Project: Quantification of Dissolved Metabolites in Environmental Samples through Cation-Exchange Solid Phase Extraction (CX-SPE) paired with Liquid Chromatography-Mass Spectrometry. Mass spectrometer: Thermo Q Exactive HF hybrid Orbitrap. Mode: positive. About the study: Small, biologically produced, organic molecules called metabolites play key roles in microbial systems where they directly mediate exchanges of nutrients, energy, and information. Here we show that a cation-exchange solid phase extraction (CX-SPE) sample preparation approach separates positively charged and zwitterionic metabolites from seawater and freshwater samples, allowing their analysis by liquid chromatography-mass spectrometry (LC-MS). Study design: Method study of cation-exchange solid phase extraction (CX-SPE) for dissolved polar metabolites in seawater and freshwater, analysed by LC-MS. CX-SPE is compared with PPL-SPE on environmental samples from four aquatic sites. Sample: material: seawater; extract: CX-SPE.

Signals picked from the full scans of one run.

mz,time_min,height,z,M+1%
102.075,16.01,1.4e4,-,-
230.917,16.03,3.6e4,-,-
164.971,16.05,2.0e4,-,-
180.982,16.06,1.7e4,-,-
210.930,16.10,1.5e4,-,-
105.045,16.18,4.9e4,-,-
120.056,16.20,2.8e4,-,-
97.051,16.20,2.1e4,-,-
112.062,16.21,5.1e4,-,-
108.045,16.21,1.8e4,-,-
70.041,16.21,1.7e4,-,-
162.907,16.24,2.3e4,-,-
542.821,16.26,1.4e4,-,-
184.889,16.28,4.0e4,-,-
212.075,16.29,3.7e4,-,-
196.170,16.31,1.4e4,-,-
224.882,16.33,2.1e4,-,-
212.075,16.39,3.9e4,-,-
217.107,16.39,1.5e4,-,-
89.060,16.41,1.4e4,-,-
344.228,16.41,1.4e4,-,-
250.025,16.54,3.2e4,-,-
232.998,16.54,1.8e4,-,-
276.962,16.54,1.6e4,-,-
126.970,16.56,3.9e4,-,-
134.118,16.56,1.5e4,-,-
254.980,16.57,1.7e4,-,-
167.997,16.61,1.5e4,-,-
105.045,16.62,4.8e4,-,-
209.013,16.81,1.7e4,-,-
212.075,16.84,3.5e4,-,-
133.097,16.85,5.3e4,-,-
60.067,16.89,9.4e4,-,-
391.961,16.94,1.9e4,-,-
103.956,17.00,1.4e4,-,-
61.068,17.06,3.9e4,-,-
382.877,17.09,3.8e4,1,25
239.149,17.09,1.4e4,-,-
464.842,17.10,1.8e4,-,-
369.101,17.12,1.5e4,-,-
187.108,17.14,1.5e4,-,-
276.962,17.14,1.5e4,-,-
352.260,17.19,1.6e4,-,-
422.869,17.22,4.5e4,-,-
300.928,17.22,1.5e4,-,-
118.117,17.22,1.4e4,-,-
158.986,17.27,6.0e4,-,-
115.964,17.27,5.8e4,-,-
102.067,17.27,4.5e4,-,-
130.098,17.27,4.2e4,-,-
99.092,17.27,3.6e4,-,-
114.103,17.27,2.6e4,-,-
74.080,17.27,2.3e4,-,-
128.118,17.27,1.7e4,-,-
88.022,17.27,1.4e4,-,-
266.915,17.29,4.0e4,-,-
85.052,17.31,2.0e4,-,-
134.097,17.31,1.6e4,-,-
254.980,17.31,1.5e4,-,-
168.069,17.31,1.4e4,-,-
96.056,17.32,7.0e4,-,-
112.062,17.32,6.2e4,-,-
120.056,17.32,3.2e4,-,-
107.061,17.32,2.9e4,-,-
97.051,17.32,2.2e4,-,-
108.045,17.32,1.7e4,-,-
135.067,17.32,1.6e4,-,-
144.081,17.32,1.5e4,-,-
106.066,17.32,1.5e4,-,-
322.910,17.34,5.4e4,-,-
401.888,17.34,2.2e4,-,-
70.041,17.35,1.9e4,-,-
321.914,17.35,1.8e4,-,-
148.112,17.37,1.4e4,-,-
304.900,17.40,3.1e4,-,-
326.882,17.42,1.4e4,-,-
244.933,17.44,4.4e4,-,-
180.109,17.44,2.2e4,-,-
474.894,17.44,1.6e4,-,-
202.180,17.60,2.2e4,-,-
353.936,17.60,1.6e4,-,-
400.888,17.62,8.0e4,-,-
399.891,17.65,2.5e4,-,-
482.837,17.65,1.7e4,-,-
366.875,17.67,2.0e4,-,-
396.917,17.77,3.7e4,-,-
492.324,17.80,1.4e4,-,-
444.852,17.82,1.6e4,-,-
278.903,17.88,3.8e4,-,-
542.820,18.05,1.5e4,-,-
506.853,18.06,1.7e4,-,-
97.051,18.06,1.6e4,-,-
152.047,18.13,1.7e4,-,-
404.859,18.15,2.2e4,-,-
120.941,18.15,1.7e4,-,-
70.041,18.15,1.5e4,-,-
189.020,18.16,2.7e4,-,-
268.250,18.28,1.6e4,-,-
212.033,18.29,7.2e4,-,-
344.892,18.34,3.7e4,-,-
105.045,18.38,3.9e4,-,-
105.045,18.49,4.3e4,-,-
421.874,18.57,1.6e4,-,-
166.975,18.59,4.5e4,-,-
218.937,18.61,3.0e4,-,-
99.092,18.89,6.8e4,-,-
158.986,18.89,6.6e4,-,-
102.067,18.89,5.5e4,-,-
115.964,18.89,5.5e4,-,-
101.108,18.89,5.0e4,-,-
130.098,18.89,5.0e4,-,-
144.113,18.89,3.3e4,-,-
140.118,18.89,2.8e4,-,-
168.113,18.89,2.5e4,-,-
176.140,18.89,2.5e4,-,-
285.229,18.89,2.0e4,-,-
145.097,18.89,1.9e4,-,-
412.390,18.89,1.5e4,-,-
108.045,18.89,1.5e4,-,-
137.082,18.89,1.4e4,-,-
224.100,18.90,1.6e4,-,-
112.062,19.30,7.3e4,-,-
96.056,19.30,5.9e4,-,-
144.081,19.30,2.2e4,-,-
85.051,19.30,1.8e4,-,-
120.081,19.30,1.6e4,-,-
120.056,19.32,3.9e4,-,-
84.081,19.35,1.6e4,-,-
89.060,19.42,1.4e4,-,-
82.946,19.43,2.1e4,-,-
143.154,19.47,1.8e4,-,-
292.036,19.48,1.7e4,-,-
296.053,19.53,4.5e4,-,-
362.024,19.53,3.5e4,-,-
300.885,19.53,3.3e4,-,-
252.025,19.53,2.7e4,-,-
140.959,19.55,4.0e4,-,-
322.867,19.56,1.5e4,-,-
438.846,19.65,1.6e4,-,-
114.055,19.68,1.4e4,-,-
164.107,19.76,1.4e4,-,-
144.934,19.78,1.4e4,-,-
256.059,19.81,3.3e4,-,-
175.119,19.81,2.7e4,-,-
464.842,19.81,1.4e4,-,-
297.960,19.83,1.6e4,-,-
252.929,19.83,1.5e4,-,-
227.212,19.83,1.5e4,-,-
401.887,19.89,1.6e4,-,-
446.847,20.03,2.3e4,-,-
398.841,20.09,1.6e4,-,-
250.892,20.26,5.4e4,-,-
105.045,20.26,2.9e4,-,-
80.949,20.39,5.7e4,-,-
146.926,20.40,2.1e4,-,-
116.002,20.45,3.2e4,-,-
366.874,20.45,1.6e4,-,-
297.960,20.45,1.6e4,-,-
183.102,20.45,1.5e4,-,-
158.986,20.54,1.4e4,-,-
365.207,20.60,1.5e4,-,-
212.212,20.67,1.5e4,-,-
296.918,20.68,5.6e4,-,-
145.076,20.72,7.5e4,-,-
239.923,20.77,1.9e4,-,-
346.845,20.78,2.4e4,-,-
70.041,20.78,1.8e4,-,-
97.051,20.80,1.4e4,-,-
142.948,20.87,2.4e4,-,-
392.824,20.87,1.7e4,-,-
402.883,20.88,3.7e4,-,-
164.930,20.88,3.7e4,-,-
374.858,20.88,2.0e4,-,-
164.067,20.90,1.8e4,-,-
452.881,20.90,1.6e4,-,-
244.906,20.91,2.3e4,-,-
123.041,20.96,3.2e4,-,-
164.971,20.98,2.0e4,-,-
102.014,20.98,1.9e4,-,-
356.856,20.98,1.8e4,-,-
416.842,20.98,1.7e4,-,-
141.984,21.00,2.2e4,-,-
262.872,21.00,2.1e4,-,-
398.841,21.00,1.7e4,-,-
162.929,21.01,6.7e4,-,-
139.988,21.01,4.4e4,-,-
464.883,21.01,2.2e4,-,-
200.968,21.01,2.0e4,-,-
438.845,21.01,1.7e4,-,-
340.883,21.03,8.6e4,-,-
226.905,21.03,3.9e4,-,-
376.849,21.03,3.7e4,-,-
207.018,21.03,3.1e4,-,-
380.900,21.03,2.8e4,-,-
221.017,21.03,1.6e4,-,-
292.876,21.05,5.1e4,-,-
308.886,21.05,2.7e4,-,-
351.938,21.05,1.4e4,-,-
202.934,21.06,2.9e4,-,-
222.950,21.06,1.7e4,-,-
334.866,21.06,1.5e4,-,-
232.912,21.08,2.0e4,-,-
178.986,21.09,3.6e4,-,-
186.953,21.09,2.0e4,-,-
209.013,21.09,1.4e4,-,-
193.002,21.11,3.7e4,-,-
270.909,21.11,1.6e4,-,-
412.816,21.11,1.5e4,-,-
96.958,21.13,4.7e4,-,-
208.934,21.13,3.3e4,-,-
136.950,21.14,3.1e4,-,-
486.865,21.14,2.1e4,-,-
206.046,21.14,1.5e4,-,-
310.878,21.16,8.9e4,-,-
180.982,21.16,1.7e4,-,-
194.998,21.16,1.7e4,-,-
230.917,21.18,5.2e4,-,-
424.865,21.18,2.3e4,-,-
184.181,21.18,1.6e4,-,-
121.967,21.19,2.8e4,-,-
197.017,21.19,2.3e4,-,-
214.984,21.19,1.9e4,-,-
119.082,21.21,1.4e4,-,-
238.889,21.23,2.4e4,-,-
180.045,21.24,9.3e4,-,-
374.904,21.24,3.0e4,-,-
210.930,21.24,1.6e4,-,-
548.866,21.26,1.4e4,-,-
274.936,21.28,1.6e4,-,-
290.884,21.31,3.1e4,-,-
212.936,21.32,1.4e4,-,-
164.107,21.32,1.4e4,-,-
188.128,21.34,1.4e4,-,-
120.024,21.36,3.2e4,-,-
198.001,21.36,3.1e4,-,-
102.034,21.36,2.4e4,-,-
130.958,21.39,2.7e4,-,-
240.919,21.39,2.5e4,-,-
119.040,21.41,3.5e4,-,-
304.861,21.41,2.0e4,-,-
103.956,21.41,1.8e4,-,-
296.927,21.41,1.6e4,-,-
286.859,21.42,2.7e4,-,-
159.055,21.42,1.5e4,-,-
161.050,21.44,4.7e4,-,-
186.912,21.44,4.2e4,-,-
208.939,21.44,2.3e4,-,-
294.874,21.44,1.8e4,-,-
139.123,21.46,6.5e4,-,-
203.956,21.46,3.4e4,-,-
147.055,21.46,1.7e4,-,-
167.154,21.46,1.6e4,-,-
149.060,21.49,1.5e4,-,-
353.936,21.49,1.5e4,-,-
139.087,21.52,1.1e5,-,-
123.092,21.52,9.3e4,-,-
157.097,21.52,7.7e4,-,-
134.071,21.52,7.5e4,-,-
130.061,21.52,7.0e4,-,-
123.067,21.52,6.5e4,-,-
164.082,21.52,5.8e4,-,-
157.134,21.52,1.8e4,-,-
